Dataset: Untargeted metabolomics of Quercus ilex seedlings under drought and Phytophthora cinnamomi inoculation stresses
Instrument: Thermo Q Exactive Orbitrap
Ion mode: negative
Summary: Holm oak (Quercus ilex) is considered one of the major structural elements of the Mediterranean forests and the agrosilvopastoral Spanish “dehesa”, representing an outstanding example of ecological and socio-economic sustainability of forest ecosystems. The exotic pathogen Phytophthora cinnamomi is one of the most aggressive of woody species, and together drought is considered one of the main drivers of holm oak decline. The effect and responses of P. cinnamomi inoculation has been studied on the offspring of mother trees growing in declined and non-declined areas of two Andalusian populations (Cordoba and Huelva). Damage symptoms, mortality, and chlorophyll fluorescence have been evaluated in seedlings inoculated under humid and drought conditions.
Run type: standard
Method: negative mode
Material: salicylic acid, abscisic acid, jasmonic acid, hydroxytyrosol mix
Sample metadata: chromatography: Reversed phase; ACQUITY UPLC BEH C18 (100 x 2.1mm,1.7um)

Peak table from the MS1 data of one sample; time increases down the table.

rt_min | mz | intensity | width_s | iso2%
9.48 | 367.1910 | 5.4e5 | 4 | -
9.48 | 657.2894 | 4.0e5 | 3 | -
9.48 | 91.4606 | 2.4e5 | 4 | -
9.48 | 444.8925 | 9.5e4 | 11 | -
9.49 | 113.5573 | 6.1e5 | 8 | -
9.49 | 112.4184 | 6.0e5 | 6 | -
9.49 | 526.8486 | 1.2e5 | 15 | -
9.49 | 396.8776 | 1.1e5 | 8 | -
9.49 | 628.8735 | 8.6e4 | 11 | -
9.49 | 662.7993 | 8.1e4 | 5 | -
9.49 | 240.9339 | 7.9e4 | 6 | -
9.51 | 191.9462 | 2.0e5 | 117 | -
9.51 | 212.9790 | 9.2e4 | 12 | -
9.52 | 351.1244 | 2.2e5 | 7 | -
9.52 | 113.1535 | 1.5e5 | 11 | -
9.52 | 278.9373 | 1.3e5 | 15 | -
9.52 | 219.0145 | 1.0e5 | 9 | -
9.54 | 230.9345 | 1.2e5 | 20 | -
9.54 | 370.8861 | 1.0e5 | 7 | -
9.54 | 560.8861 | 9.8e4 | 7 | -
9.54 | 657.8886 | 9.1e4 | 11 | -
9.55 | 376.9041 | 1.3e5 | 13 | -
9.55 | 327.1898 | 8.8e4 | 11 | -
9.56 | 184.9522 | 1.3e5 | 20 | -
9.56 | 136.9830 | 1.2e5 | 8 | -
9.56 | 174.9638 | 1.1e5 | 7 | -
9.56 | 302.8989 | 9.7e4 | 8 | -
9.56 | 115.9961 | 9.4e4 | 11 | -
9.56 | 318.8902 | 7.9e4 | 5 | -
9.58 | 181.9471 | 1.1e5 | 16 | -
9.59 | 705.3274 | 6.4e5 | 2 | -
9.59 | 246.9600 | 1.1e5 | 9 | -
9.60 | 295.1371 | 2.2e5 | 7 | -
9.60 | 112.9590 | 2.2e5 | 33 | -
9.60 | 322.8867 | 1.6e5 | 106 | -
9.60 | 472.8306 | 1.3e5 | 88 | -
9.60 | 472.8691 | 1.2e5 | 63 | -
9.60 | 536.8834 | 1.0e5 | 5 | -
9.62 | 118.0297 | 1.3e5 | 24 | -
9.62 | 540.8175 | 1.1e5 | 8 | -
9.62 | 165.0555 | 9.9e4 | 11 | -
9.62 | 646.8559 | 8.6e4 | 5 | -
9.62 | 105.0192 | 8.3e4 | 10 | -
9.63 | 342.8725 | 4.1e5 | 150 | -
9.63 | 274.8856 | 2.3e5 | 136 | -
9.63 | 174.9481 | 1.4e5 | 41 | -
9.63 | 113.0181 | 7.7e4 | 8 | -
9.64 | 538.8678 | 1.1e5 | 10 | -
9.64 | 572.8515 | 1.0e5 | 20 | -
9.64 | 313.1644 | 9.4e4 | 14 | -
9.66 | 315.2538 | 4.4e5 | 3 | -
9.66 | 215.9936 | 1.7e5 | 62 | -
9.66 | 325.9063 | 1.2e5 | 59 | -
9.66 | 263.1288 | 9.6e4 | 15 | -
9.66 | 253.0929 | 9.2e4 | 5 | -
9.66 | 668.8170 | 8.5e4 | 10 | -
9.66 | 268.9170 | 7.8e4 | 5 | -
9.67 | 410.8600 | 2.6e5 | 120 | -
9.67 | 148.9497 | 1.2e5 | 92 | -
9.67 | 122.0244 | 1.0e5 | 7 | -
9.67 | 860.8461 | 1.0e5 | 7 | -
9.68 | 417.2283 | 1.5e5 | 3 | -
9.68 | 640.8389 | 9.1e4 | 7 | -
9.70 | 353.2153 | 8.6e4 | 17 | -
9.70 | 444.8921 | 8.5e4 | 5 | -
9.71 | 112.4199 | 6.6e5 | 2 | -
9.71 | 193.0716 | 1.4e5 | 23 | -
9.71 | 96.9601 | 8.3e4 | 12 | -
9.71 | 458.8372 | 7.9e4 | 8 | -
9.73 | 104.9538 | 5.2e5 | 253 | -
9.73 | 116.9327 | 1.5e5 | 18 | -
9.73 | 259.9333 | 9.6e4 | 20 | -
9.73 | 387.1142 | 8.2e4 | 14 | -
9.73 | 702.8769 | 8.2e4 | 5 | -
9.74 | 368.8681 | 8.6e4 | 11 | -
9.75 | 267.9189 | 2.6e5 | 114 | -
9.75 | 378.8673 | 1.1e5 | 36 | -
9.75 | 236.9082 | 1.0e5 | 7 | -
9.75 | 327.0309 | 9.8e4 | 10 | -
9.75 | 283.1915 | 9.5e4 | 9 | -
9.75 | 197.0271 | 8.1e4 | 6 | -
9.77 | 112.4197 | 7.5e5 | 6 | -
9.77 | 154.9048 | 9.4e4 | 6 | -
9.77 | 250.8311 | 8.2e4 | 8 | -
9.78 | 113.5559 | 8.3e5 | 7 | -
9.79 | 99.9257 | 1.0e6 | 22 | -
9.79 | 511.2485 | 5.3e5 | 2 | -
9.79 | 713.2782 | 1.9e5 | 4 | -
9.79 | 210.8839 | 1.4e5 | 47 | -
9.79 | 174.9481 | 1.4e5 | 12 | -
9.79 | 534.8607 | 1.1e5 | 24 | -
9.79 | 431.9302 | 8.3e4 | 5 | -
9.81 | 159.9819 | 9.7e4 | 28 | -
9.81 | 526.8496 | 8.2e4 | 6 | -
9.82 | 112.4187 | 9.1e5 | 8 | -
9.82 | 315.2538 | 4.8e5 | 3 | -
9.82 | 113.5709 | 2.0e5 | 20 | -
9.82 | 111.0090 | 1.4e5 | 41 | -
9.82 | 113.0041 | 1.2e5 | 30 | -
9.82 | 135.0298 | 1.1e5 | 13 | -
